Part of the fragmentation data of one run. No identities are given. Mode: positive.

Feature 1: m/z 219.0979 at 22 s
#m/z (Th)	Relative intensity
136.9361	999
219.0948	224
130.0461	113
112.8922	75
84.0431	64
184.0545	59
98.9729	50
201.0793	40
132.0736	36
203.1371	34
202.0650	27
159.0269	22
120.9626	21

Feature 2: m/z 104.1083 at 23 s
#m/z (Th)	Relative intensity
104.1054	999
60.0824	856
58.0673	681
59.0747	75

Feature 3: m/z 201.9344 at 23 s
#m/z (Th)	Relative intensity
201.9323	999
100.0722	43
102.0908	37
104.1054	25
85.0630	17
62.0633	14
184.1368	8
167.1039	8

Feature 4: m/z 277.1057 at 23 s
#m/z (Th)	Relative intensity
277.1045	999
112.8961	317
136.9405	18

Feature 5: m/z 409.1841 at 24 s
#m/z (Th)	Relative intensity
409.1820	999
310.8469	664
114.8932	349
212.8688	204
112.8960	172
136.9403	112
308.8480	90
210.8726	48
234.9180	47
138.9382	31
236.9136	23

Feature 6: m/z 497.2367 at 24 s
#m/z (Th)	Relative intensity
497.2348	999
316.9207	893
136.9401	858
218.9433	613
234.9170	426
398.9246	316
300.9470	305
332.8956	227
414.8980	71

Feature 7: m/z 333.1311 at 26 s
#m/z (Th)	Relative intensity
136.9402	999
234.9173	591
333.1339	239

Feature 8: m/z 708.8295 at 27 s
#m/z (Th)	Relative intensity
610.8543	999
708.8259	830
512.8748	795
332.8929	499
316.9183	459
234.9183	403
414.8951	363
136.9409	181
218.9421	157
528.8535	126
430.8687	77
611.0139	40
292.8807	39
251.0357	35
425.1447	35
513.0035	35
626.8334	33
648.8687	31
610.9765	28
310.8452	26
294.8781	24
611.0879	23

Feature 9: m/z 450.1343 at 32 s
#m/z (Th)	Relative intensity
450.1380	999
433.2054	634
74.0972	256
155.0693	160
377.2598	136
394.0923	61
376.2535	59
433.1452	36
75.0994	35
304.1999	34
376.2759	34
217.1086	29
433.2592	27
377.1073	25
363.2502	25
377.2834	17
377.0868	17
368.1369	17
363.2112	17
88.1135	16
352.1100	16
116.0578	14

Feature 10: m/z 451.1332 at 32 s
#m/z (Th)	Relative intensity
451.1322	999
434.2018	41
434.2256	27
376.2610	25
352.8920	24
112.8968	22
353.1616	22
395.1115	19
74.0967	17
377.2689	17
368.8516	16
432.6997	12
390.1902	11
369.1559	11
364.2610	11
353.1967	11
136.9414	10
302.1887	10
292.2007	10
88.1156	9
391.1931	9
377.0991	8

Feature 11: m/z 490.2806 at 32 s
#m/z (Th)	Relative intensity
104.1076	999
414.2144	757
490.2800	707
416.2195	156
473.3096	119
473.1362	80
473.2278	53
376.2497	47
377.2677	39
473.1646	35
115.0818	35
392.9082	32
361.1778	31
361.2126	31
88.1123	27
112.8947	26
416.1969	25
376.2698	24
309.1014	21
294.9394	21

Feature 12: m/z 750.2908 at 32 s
#m/z (Th)	Relative intensity
364.1191	999
750.2934	250
425.1355	246

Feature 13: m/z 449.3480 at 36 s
#m/z (Th)	Relative intensity
449.3496	999
74.0983	131
376.2612	109
351.1090	11
432.2118	11
133.0622	7
302.1917	6

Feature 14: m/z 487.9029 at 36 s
#m/z (Th)	Relative intensity
487.9044	999
300.2797	462
460.4117	344
376.2604	248
414.2201	120
140.1432	76
348.2844	39
263.7364	36
58.0691	35
300.7834	34
321.2760	25
397.3213	21
347.2944	21
415.2247	17
235.1673	16
348.3021	13
347.3144	11
74.0980	10

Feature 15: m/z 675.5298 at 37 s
#m/z (Th)	Relative intensity
675.5308	999
487.9062	480
300.2783	348
599.5515	189
376.2597	185
460.4090	148
486.4314	45
140.1440	29
409.1663	24
437.1886	20
348.1554	19
300.2283	17
600.5460	14
263.7330	14
487.4224	13
321.2655	13
348.2809	12
488.4197	10
425.1410	10

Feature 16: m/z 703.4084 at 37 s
#m/z (Th)	Relative intensity
376.2553	999
425.1369	867
703.4146	839
378.2682	111
328.1607	98
377.2582	79
453.1748	63
377.2732	54
415.2218	22

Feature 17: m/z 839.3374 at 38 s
#m/z (Th)	Relative intensity
453.1685	999
425.1356	290
464.3686	251
839.3403	222
463.3653	206

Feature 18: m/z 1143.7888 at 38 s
#m/z (Th)	Relative intensity
768.5381	999
393.2864	900
376.2598	480
1143.7891	410
751.5126	283

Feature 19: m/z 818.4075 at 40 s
#m/z (Th)	Relative intensity
415.2130	999
432.2375	528
818.4106	412
387.1805	237
404.2061	156
633.5807	146
119.0873	84
414.2171	45
281.1382	43
397.2033	37
135.0795	23
295.1168	20

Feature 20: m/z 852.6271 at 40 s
#m/z (Th)	Relative intensity
477.3794	999
438.1981	197
437.1937	186
852.6332	165
102.1290	36

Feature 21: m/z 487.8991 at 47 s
#m/z (Th)	Relative intensity
487.9030	999
300.2772	536
460.4140	370
376.2603	244
140.1430	79
321.2848	37
58.0675	34
263.7313	31
348.2956	24
471.2427	19
486.3463	19
74.0992	19
414.3296	18
347.2799	13
461.4338	12
374.3169	11

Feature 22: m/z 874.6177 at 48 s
#m/z (Th)	Relative intensity
460.4126	999
874.6187	564
689.6441	147

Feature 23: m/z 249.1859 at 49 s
#m/z (Th)	Relative intensity
231.1343	999
166.1364	673
149.0549	611
231.1711	604
203.1466	588
121.0258	567
107.0469	488
119.0872	386
133.0619	353
121.1041	269
93.0363	206
147.1148	185
214.0928	179
121.0609	168
81.0689	165
179.1105	164
231.2138	163
165.0965	157
105.0693	157
147.0737	148
125.1022	137
77.0408	134

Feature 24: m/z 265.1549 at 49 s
#m/z (Th)	Relative intensity
149.0228	999
220.1793	169
247.2034	142
121.0313	127
187.1471	110
149.0586	80
145.0591	73
205.0862	58
67.0552	49
81.0689	45
219.1395	45
116.0508	43
95.0831	39
137.1311	35
125.0951	34
121.0223	33
115.0505	32
103.0013	31
229.1990	30
93.0397	29
93.0724	29
207.1409	29

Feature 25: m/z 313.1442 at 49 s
#m/z (Th)	Relative intensity
149.0222	999
91.0556	764
313.1406	530
205.0847	295
149.0582	125
239.0745	123
295.2356	89
121.0279	87
296.2374	72
278.2209	63
235.2092	49
135.1152	40
109.1062	31
226.2236	30
296.2156	28
59.0644	26
254.1407	26
249.1545	25
137.0952	23
205.1206	23
175.1507	21
57.0747	21

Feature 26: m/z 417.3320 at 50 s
#m/z (Th)	Relative intensity
417.3352	999
119.0857	476
120.0901	353
59.0647	221
344.1402	154
400.1783	113
399.2682	91
121.0926	90
136.0863	79
335.1178	69
107.0843	63
334.9059	55
135.0868	48
400.2269	45
219.1294	43
357.1531	43
320.2929	41
399.1851	30
140.1420	27
69.0426	25
357.1406	21
60.0835	18

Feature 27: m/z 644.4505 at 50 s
#m/z (Th)	Relative intensity
230.2477	999
459.2708	45
366.1255	30
365.1387	27
366.1431	22

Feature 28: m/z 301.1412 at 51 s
#m/z (Th)	Relative intensity
301.1407	999
58.0676	216
140.1429	169
235.1672	76
141.1458	65
209.1518	60
240.2336	54
264.2345	44
236.1708	34
210.1536	31
59.0700	30
275.1978	18
276.1997	17
180.9773	15
261.1801	14
262.1817	14
263.7305	13
284.2259	12
259.1664	11
283.1634	10
208.1715	9
123.1160	9

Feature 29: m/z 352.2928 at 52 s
#m/z (Th)	Relative intensity
335.2596	999
74.0979	859
292.2007	821
59.0634	761
335.2923	418
317.2466	296
335.2247	266
301.2034	180
335.1364	152
334.1921	152
334.3049	152
303.1613	145
299.2591	144
250.1606	131
127.1056	94
88.1112	68
97.1131	61
81.0710	56
165.0912	53
149.0608	51
275.2340	34
57.0734	31

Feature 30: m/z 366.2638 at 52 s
#m/z (Th)	Relative intensity
88.1134	999
366.2652	421
279.0968	59
325.1669	24
349.2504	24

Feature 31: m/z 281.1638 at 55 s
#m/z (Th)	Relative intensity
151.0276	999
150.0260	667
149.0229	399
281.1641	276
207.0910	151
206.0881	62
123.0344	51
122.0344	38
263.2318	34
263.1959	31
121.0269	29
205.0853	28
239.1581	22
264.2354	21

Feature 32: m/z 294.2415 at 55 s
#m/z (Th)	Relative intensity
221.1168	999
294.2439	510
161.0968	476
203.1056	330
277.1774	304
277.2173	279
165.0524	139
179.1093	100
170.1203	82
259.2000	69
276.2358	59
137.0620	57
259.1647	50
175.1174	48
217.1618	48
119.0868	45
133.1045	38
57.0724	38
193.1265	36
147.1177	36
235.1711	35
151.1135	34

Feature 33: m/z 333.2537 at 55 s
#m/z (Th)	Relative intensity
333.2523	999
192.1843	82
315.2157	72
213.0640	72
135.1160	63
259.1805	62
277.1882	48
224.0608	47
208.0319	44
250.1807	35
273.0852	34
159.1144	33
149.0607	30
191.1815	30
136.1177	28
193.1330	28
249.1963	25
122.1084	23
207.0336	21
315.2356	21
272.8590	19
59.0608	17

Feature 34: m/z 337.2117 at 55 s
#m/z (Th)	Relative intensity
59.0632	999
279.0949	122
320.2130	81
215.1058	62
320.2808	48
292.2118	46
319.2422	45
319.2216	36
319.2624	36
216.9467	25
121.0323	22
149.0696	21

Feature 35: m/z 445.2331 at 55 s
#m/z (Th)	Relative intensity
445.2299	999
59.0631	209
428.2940	51
202.9640	51
220.9754	44
427.3029	26
387.1310	18
102.1259	16
131.0852	11
60.0691	10
239.1363	10
301.1429	8
427.1876	6
410.3409	6
368.2279	6
333.1098	6

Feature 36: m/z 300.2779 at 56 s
#m/z (Th)	Relative intensity
300.2777	999
140.1427	200
58.0685	181
235.1661	80
263.7328	75
209.1501	65
275.1987	29
265.2158	25
283.1802	20
283.2304	20
259.1594	17
282.2658	9
55.0587	8
283.2543	8
165.0917	7
141.1456	7
282.3169	6
261.1756	6
81.0705	6
57.0747	6
171.1251	6
149.1374	6

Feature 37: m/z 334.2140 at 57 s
#m/z (Th)	Relative intensity
334.2122	999
317.2403	182
299.0832	114
317.1749	109
283.0475	103
317.2881	91
223.0608	82
260.1819	77
207.0314	74
317.1988	67
225.0620	61
299.1857	59
299.2260	59
242.2504	53
275.1555	45
111.0462	36
163.1421	35
267.1853	33
267.0186	33
232.9228	31
98.9783	27
98.0725	20

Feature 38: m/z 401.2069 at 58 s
#m/z (Th)	Relative intensity
401.2079	999
59.0634	370
88.1148	108
341.0919	72
89.1178	66
319.1181	57
323.2149	51
384.2383	48
343.2986	46
240.1347	27
366.3098	20
197.1265	20
322.2774	19
213.0502	15
341.0663	13
102.1323	11
157.0437	9
59.0910	8

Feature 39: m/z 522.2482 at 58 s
#m/z (Th)	Relative intensity
505.2221	999
522.2460	523
385.1665	211
105.0718	204
305.2038	188
449.1469	115
119.0502	98
265.1072	62
304.1918	61
367.1545	49
505.3208	46
462.1121	44
201.1229	43
441.3091	43
337.2849	37
202.1279	36
129.0568	35
247.0921	32
385.1467	29
279.1559	25
487.2045	22

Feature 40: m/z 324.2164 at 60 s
#m/z (Th)	Relative intensity
324.2208	999
149.0236	365
307.1834	317
195.0655	292
279.1632	263
105.0337	235
205.0891	228
177.0513	148
289.1779	140
149.0593	112
307.2347	69
230.2525	54
279.1973	53
307.2607	41
163.1132	40
289.2120	40
247.2347	37
223.1024	35
201.0508	33
195.1390	33
181.0625	32
166.0856	30

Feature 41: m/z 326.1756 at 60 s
#m/z (Th)	Relative intensity
201.1269	999
326.1726	754
309.2070	377
173.0956	316
309.2372	184
172.0886	178
277.1743	169
291.1960	135
308.1768	111
285.1722	94
145.0655	86
88.1133	84
308.2758	80
165.0567	80
291.2238	74
309.1650	70
280.1261	66
273.2181	65
253.1475	63
225.1362	59
147.1152	58
203.1146	56

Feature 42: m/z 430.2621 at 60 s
#m/z (Th)	Relative intensity
430.2623	999
88.1144	603
269.2620	158
413.2244	151
401.1735	116
350.3234	115
343.2923	114
394.4019	92
115.0749	89
313.1435	82
395.2784	77
333.2949	63
372.1724	59
59.0643	53
413.3686	47
363.2747	44
355.1852	44
335.2547	42
413.2372	31
384.3409	30
169.0289	30
358.6770	29

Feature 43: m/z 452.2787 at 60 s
#m/z (Th)	Relative intensity
452.2773	999
435.1736	244
119.0875	135
443.7770	124
169.0298	67
435.2993	61
247.2048	58
125.0005	54
58.0717	48
434.2324	46
311.2512	39
311.2677	39
133.0933	25
121.0632	24
89.0618	17
135.0848	17
127.1471	17
125.0597	16
435.3773	15
435.3979	15

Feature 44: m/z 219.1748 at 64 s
#m/z (Th)	Relative intensity
135.0795	999
107.0491	898
219.1751	795
163.1115	511
98.9756	296
121.0643	162
149.0939	148
159.0331	110
77.0391	73
158.9951	71
177.1273	55
149.0582	55
136.9413	36
173.0965	30
203.1424	26
103.0601	25
79.0574	25

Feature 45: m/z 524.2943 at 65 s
#m/z (Th)	Relative intensity
339.2888	999
524.2943	569
212.2360	55
383.2591	44
352.2729	42
507.2264	41
507.2995	31
133.0920	31
515.8371	25

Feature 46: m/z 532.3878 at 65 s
#m/z (Th)	Relative intensity
532.3815	999
515.3571	315
403.2320	81
133.0843	48
515.3901	39
177.1124	38
233.1896	27
277.2297	25
473.2020	24
321.2303	21
165.0939	20
277.2108	17
472.2380	11
209.1175	11
89.0589	11
435.3828	11
121.0613	9
321.2482	9
359.2089	6
57.0715	6

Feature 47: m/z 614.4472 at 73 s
#m/z (Th)	Relative intensity
614.4473	999
227.2000	403
597.4261	131
597.4644	31
494.1908	25
336.1305	23
89.0607	14
359.2771	13
133.0880	13
228.2685	9
274.2715	8

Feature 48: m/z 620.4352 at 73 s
#m/z (Th)	Relative intensity
620.4332	999
603.4081	105
603.3775	34
230.2424	31
88.1138	22
277.2158	21
559.3752	19
562.2130	18
133.0814	17
567.3130	17
177.1205	12
585.3712	11
584.3097	11
562.2317	11
221.1360	10
57.0791	9
121.0606	8
303.2177	8
603.4289	8
89.0618	7
233.1715	7
397.2237	7

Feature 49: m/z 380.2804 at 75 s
#m/z (Th)	Relative intensity
102.1286	999
380.2790	470
338.9695	160
251.0526	93
233.0828	91
279.0906	84
353.2871	77
345.2003	68
60.0837	61
149.0218	42
251.0414	35
327.2400	33
316.1723	32
116.0548	32
59.0634	31
276.0009	30
101.1133	30
250.0753	29
232.0712	28
205.0936	26
363.2309	26
195.1160	26

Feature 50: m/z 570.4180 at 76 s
#m/z (Th)	Relative intensity
570.4203	999
227.2016	519
184.0732	317
553.3895	153
185.0786	65
509.2084	58
186.0768	46
359.2801	29
552.3348	26
133.0879	18
177.1166	17
527.2042	15
568.5721	13
167.9810	12
511.2533	11

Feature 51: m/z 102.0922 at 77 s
#m/z (Th)	Relative intensity
60.0473	999
102.0928	744
60.0839	215
58.0686	31

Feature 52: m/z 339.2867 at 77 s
#m/z (Th)	Relative intensity
149.0579	999
321.2815	469
256.9597	397
267.1407	369
121.0306	365
161.0941	294
321.1862	276
189.1264	230
149.0946	197
217.1243	189
303.2638	180
183.0760	134
59.0622	131
121.0665	131
255.1386	119
321.2235	119
158.9957	114
233.1343	114
293.1618	99
123.1152	92
250.1042	92
189.0936	91

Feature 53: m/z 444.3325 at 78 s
#m/z (Th)	Relative intensity
315.1794	999
347.3219	976
427.3181	900
427.2902	873
399.2467	715
364.3449	345
427.3785	320
216.1108	266
151.0995	222
185.1141	211
409.2735	209
299.1595	179
89.0615	171
409.3235	157
213.1131	151
121.0625	142
277.2090	129
88.1124	121
102.1235	117
386.1858	101
59.0622	99
57.0744	49

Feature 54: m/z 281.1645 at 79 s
#m/z (Th)	Relative intensity
150.0260	999
151.0291	987
149.0227	497
281.1662	355
207.0927	155
206.0905	93
205.0887	56
123.0359	30
263.2391	29
122.0322	27
263.1986	25
127.0834	25
149.1317	23
265.0239	22
245.2360	21

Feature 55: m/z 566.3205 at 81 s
#m/z (Th)	Relative intensity
566.3186	999
507.2453	212
507.2827	30
506.1169	22
361.2717	13
383.2498	7
367.2668	6

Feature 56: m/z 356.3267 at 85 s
#m/z (Th)	Relative intensity
356.3267	999
339.2888	354
59.0640	242
321.2796	203
339.2056	188
283.1436	162
227.0827	78
267.2629	42
123.1166	30
338.3163	29
339.2314	28
151.1497	27
95.0886	25
151.1107	23
338.2436	23
109.1025	23
189.1608	22
253.1471	20
137.0918	19
163.1430	18
339.3386	18
181.1563	17

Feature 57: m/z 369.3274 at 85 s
#m/z (Th)	Relative intensity
369.3267	999
312.2671	366
284.2378	360
171.1149	132
255.2130	132
183.1183	33
239.1838	24
267.2066	13
352.3040	12

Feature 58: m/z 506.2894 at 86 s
#m/z (Th)	Relative intensity
489.2285	999
365.2694	554
105.0705	145
249.1123	122
369.1666	108
383.1495	30
293.1003	29
228.2313	24
468.3609	24
119.0472	23

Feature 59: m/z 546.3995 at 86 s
#m/z (Th)	Relative intensity
529.3738	999
184.0725	930
403.2339	196
291.2333	184
133.0854	111
528.3483	100
247.2067	97
165.0902	83
335.2588	79
177.1125	74
89.0610	71
529.2635	53
459.2466	45
147.0831	40
125.0011	37
315.1782	37
209.1206	33
167.1017	30
221.1452	28
71.0871	28
273.2153	27
485.3533	25

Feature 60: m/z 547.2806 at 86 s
#m/z (Th)	Relative intensity
547.2815	999
530.3753	347
184.0731	197
59.0631	114
404.2317	54
291.2363	42
133.0872	39
529.3802	39
292.2430	25
177.1137	24
121.0637	24
89.0623	21
248.2053	21
185.0718	21
178.1092	19
528.6629	18
165.0944	17
487.1885	14
134.0891	13
125.0004	12
336.2615	11
335.2495	11

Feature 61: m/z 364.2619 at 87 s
#m/z (Th)	Relative intensity
329.2553	999
282.1335	716
347.2520	397
323.1923	383
347.2674	325
347.2113	289
86.0994	180
119.0858	169
347.2876	144
86.0719	144
248.1707	122
88.1155	109
55.0524	86
347.1758	72
323.2121	70
59.0643	60
234.1433	59

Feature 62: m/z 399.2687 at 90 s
#m/z (Th)	Relative intensity
296.2957	999
317.1143	621
338.9708	368
59.0640	308
256.9599	186
299.1564	149
199.0742	148
339.1656	136
381.3173	103
173.0955	98
88.1167	87
185.1274	79
381.2967	68
163.1108	63
382.3553	58
299.1741	57
364.3300	57
284.1994	56
301.1358	52
382.3264	49
382.2450	39
322.2909	36

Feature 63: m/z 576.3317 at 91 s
#m/z (Th)	Relative intensity
576.3314	999
496.4226	519
518.3190	228
459.2455	194
88.1129	176
479.3898	163
280.1636	105
479.4062	104
298.3096	88
279.1630	54
281.1601	54
285.2663	39
559.3740	35
149.0189	30
206.0849	27
146.9816	22
413.2868	21
151.0247	21
104.1096	18
283.1759	18
391.3232	17
515.3378	14

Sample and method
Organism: Mus musculus
Treatment: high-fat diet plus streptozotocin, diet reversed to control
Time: 24 weeks of age
Strain: C57BL/6
Material: dorsal root ganglia
Study: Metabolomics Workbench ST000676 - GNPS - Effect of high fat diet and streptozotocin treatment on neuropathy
